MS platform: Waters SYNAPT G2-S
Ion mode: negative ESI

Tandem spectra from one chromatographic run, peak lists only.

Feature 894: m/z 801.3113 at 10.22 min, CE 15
15-50%: 89.0264, 102.9547, 112.9814, 144.9252, 157.0099, 178.0507, 187.0107, 193.1244, 206.8969, 228.9025, 236.8409, 237.8400, 275.8764, 276.8832, 296.7950, 306.8251, 307.8303, 312.8622, 316.9441, 323.1058, 329.2636, 347.2939, 355.1617, 381.1738, 381.1819, 382.1688, 456.9574, 468.1713, 476.7628, 561.0571, 652.7883, 666.9987, 688.4371, 690.1704, 692.1617 | >50%: 112.9859

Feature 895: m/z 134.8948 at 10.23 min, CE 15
15-50%: 79.3046 | >50%: 78.5185, 90.4637, 99.9274, 134.8944

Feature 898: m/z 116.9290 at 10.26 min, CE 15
15-50%: 55.0455, 100.9262, 116.9300 | >50%: 99.9261

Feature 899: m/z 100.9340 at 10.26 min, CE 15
15-50%: 81.1844 | >50%: 100.9350

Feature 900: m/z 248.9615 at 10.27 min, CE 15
15-50%: 107.9633, 203.0333, 207.0501 | >50%: 208.0927

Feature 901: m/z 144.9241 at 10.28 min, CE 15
>50%: 99.9250

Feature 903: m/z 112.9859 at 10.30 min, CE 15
15-50%: 54.0039, 92.0440, 99.0195, 99.9119, 106.1081 | >50%: 70.9787, 99.9254

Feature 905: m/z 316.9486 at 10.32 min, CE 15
15-50%: 99.9259, 109.9323, 110.0397, 134.8944, 154.0280, 191.1050, 232.0883 | >50%: 96.9599, 112.9848, 218.0064

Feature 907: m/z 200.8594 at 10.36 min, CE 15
15-50%: 99.9237, 191.8849 | >50%: 101.9352, 108.0232, 120.0524, 136.0308, 161.0733, 185.8693

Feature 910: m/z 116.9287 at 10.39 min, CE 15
<15%: 101.9247 | 15-50%: 103.8817, 116.9291 | >50%: 99.9245

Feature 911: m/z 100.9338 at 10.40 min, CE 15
15-50%: 100.9328 | >50%: 62.9746, 83.9301, 84.9307

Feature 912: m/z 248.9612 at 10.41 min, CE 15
15-50%: 99.1170, 116.9298, 190.0612 | >50%: 81.9233, 116.9214, 132.0565, 193.0383, 208.9592, 218.0188, 232.8327

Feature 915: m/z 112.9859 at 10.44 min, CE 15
15-50%: 52.0084, 56.9290, 61.8870, 98.9407, 110.9082 | >50%: 60.8979, 87.9882, 99.9258

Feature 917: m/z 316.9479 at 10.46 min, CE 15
15-50%: 112.9870, 117.1051, 138.9117, 142.9241, 187.1401, 200.8593, 204.0709 | >50%: 114.9890, 144.0187, 170.0668, 245.0151

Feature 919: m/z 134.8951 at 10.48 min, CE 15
15-50%: 92.9013, 134.8958 | >50%: 99.9268

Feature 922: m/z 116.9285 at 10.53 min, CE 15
15-50%: 56.9086, 99.9313, 100.9263, 116.9283 | >50%: 99.9250

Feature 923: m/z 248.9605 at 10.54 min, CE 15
>50%: 84.0049, 116.9277, 179.0368

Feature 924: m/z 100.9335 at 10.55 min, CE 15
>50%: 74.3481, 100.9328

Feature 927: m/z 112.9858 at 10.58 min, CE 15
<15%: 99.9227 | 15-50%: 51.9196, 59.9527, 84.9295, 105.9835 | >50%: 57.9536, 99.9266

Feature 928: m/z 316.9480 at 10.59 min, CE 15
15-50%: 242.1251 | >50%: 112.9846, 116.9292, 138.9100, 241.1094

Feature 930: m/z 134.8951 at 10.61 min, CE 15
15-50%: 107.0341 | >50%: 99.9248, 134.8970

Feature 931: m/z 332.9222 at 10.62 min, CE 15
<15%: 159.0061, 176.8944, 192.9690, 248.8247, 250.1111, 251.1263, 264.0834, 266.1498, 292.0391, 313.2566 | 15-50%: 96.9609, 151.1111, 265.0482 | >50%: 265.1483

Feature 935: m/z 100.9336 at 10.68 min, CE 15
15-50%: 83.9313, 84.0361 | >50%: 100.9333

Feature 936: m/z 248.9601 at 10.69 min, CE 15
>50%: 143.8994, 161.0379, 223.0335

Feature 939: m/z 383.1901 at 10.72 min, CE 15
<15%: 56.8935, 84.9391, 85.9398, 99.9264, 100.9310, 100.9349, 112.9868, 117.9275, 150.9877, 170.1652, 210.1767, 211.1328, 221.8698, 224.9967, 249.7947, 253.2521, 254.2596, 256.0589, 267.8336, 269.1603, 284.0696, 296.3463, 311.2031, 319.1703, 321.1914, 321.2456, 322.1949, 336.1969, 336.7841, 340.2011, 341.9051, 358.3426, 365.1777 | 15-50%: 116.9292, 339.1982 | >50%: 383.1901

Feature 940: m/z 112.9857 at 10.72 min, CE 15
15-50%: 54.7290 | >50%: 99.9249

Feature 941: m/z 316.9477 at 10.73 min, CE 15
15-50%: 116.9274, 136.1750, 164.0370, 239.1060, 248.1283, 252.8164, 257.0280 | >50%: 178.9039, 201.8563

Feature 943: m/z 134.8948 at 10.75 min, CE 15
>50%: 100.9282

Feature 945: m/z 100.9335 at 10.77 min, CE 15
15-50%: 54.0441, 98.0142, 100.9322 | >50%: 83.9307, 93.9990

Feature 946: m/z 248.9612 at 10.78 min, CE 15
15-50%: 112.9853 | >50%: 83.9300, 92.0276, 143.8978, 222.0811, 222.2559
